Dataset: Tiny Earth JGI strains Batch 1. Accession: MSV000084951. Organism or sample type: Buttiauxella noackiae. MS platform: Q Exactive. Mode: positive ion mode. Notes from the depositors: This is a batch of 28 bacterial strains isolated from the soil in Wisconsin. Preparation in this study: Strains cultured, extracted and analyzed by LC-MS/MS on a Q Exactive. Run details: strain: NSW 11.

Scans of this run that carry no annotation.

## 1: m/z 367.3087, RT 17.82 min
93.0393:100
332.3386:78
311.3014:71
357.1550:70
91.0569:51
229.0067:47
345.3260:34
360.3705:33
69.0471:29
359.2484:28
209.0529:23
333.3420:19
58.0673:18
89.0623:18

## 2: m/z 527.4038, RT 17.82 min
311.3015:100
69.0471:58
171.0180:45
185.0340:40
357.1551:39
169.0387:34
489.4264:30
167.0230:30
89.0623:29
371.1710:24
527.4036:24
312.3048:21
153.0434:21
405.3305:20

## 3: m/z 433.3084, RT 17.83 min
311.3014:100
229.0067:100
69.0471:59
433.3080:55
214.9907:44
171.0180:41
357.1550:38
213.0115:33
371.1710:31
89.0623:29
185.0340:25
169.0387:25
237.1391:24
209.0528:24

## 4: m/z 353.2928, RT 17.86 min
93.0393:100
332.3384:65
229.0066:57
345.3259:34
91.0569:33
69.0470:30
209.0528:27
237.1390:22
71.0878:21
311.3012:21
57.0720:21
89.0623:21
109.0344:20
214.9907:19

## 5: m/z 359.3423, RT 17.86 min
93.0393:100
332.3386:91
91.0569:67
229.0068:65
357.1551:60
69.0471:34
209.0529:30
345.3260:29
58.0673:26
333.3420:25
240.2740:23
89.0623:22
71.0879:19
57.0720:19

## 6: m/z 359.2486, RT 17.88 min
93.0393:100
332.3386:73
229.0067:69
91.0569:41
345.3260:40
357.1549:39
69.0470:38
209.0529:35
359.2483:29
89.0623:28
71.0879:24
57.0720:23
214.9908:22
281.1118:22

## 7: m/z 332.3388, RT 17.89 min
93.0393:100
332.3386:58
91.0569:54
229.0067:43
69.0471:25
71.0879:20
89.0623:19
57.0720:19
109.0344:19
58.0673:19
240.2741:18
75.0285:18
209.0529:18
237.1392:16

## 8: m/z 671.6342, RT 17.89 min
69.0471:100
639.4987:74
371.1711:69
357.1552:69
89.0624:56
355.0780:43
133.0892:37
640.5016:36
57.0720:32
387.2107:31
185.0341:29
169.0388:29
299.0687:27
71.0879:26

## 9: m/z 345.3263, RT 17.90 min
93.0393:100
332.3385:79
91.0569:47
229.0067:47
345.3260:38
69.0470:26
209.0528:22
333.3420:22
89.0623:21
71.0879:20
240.2740:19
109.0344:19
58.0673:18
57.0720:17

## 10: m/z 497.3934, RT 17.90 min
229.0068:100
171.0181:64
69.0471:55
214.9909:47
185.0341:46
489.4264:46
89.0624:43
169.0388:38
167.0231:34
371.1711:31
213.0116:29
433.3081:29
475.4105:28
153.0070:28

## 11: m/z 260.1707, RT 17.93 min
93.0393:100
260.1704:68
69.0471:38
91.0569:35
71.0879:35
57.0720:33
109.0344:27
104.9951:27
237.1392:24
89.0623:23
70.0675:22
75.0285:20
229.0068:20
83.0880:20

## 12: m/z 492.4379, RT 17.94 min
229.0068:100
171.0181:87
371.1712:84
89.0623:83
69.0471:78
185.0341:74
489.4265:68
169.0388:63
167.0230:54
133.0892:51
357.1552:47
214.9909:46
237.1392:42
153.0070:40
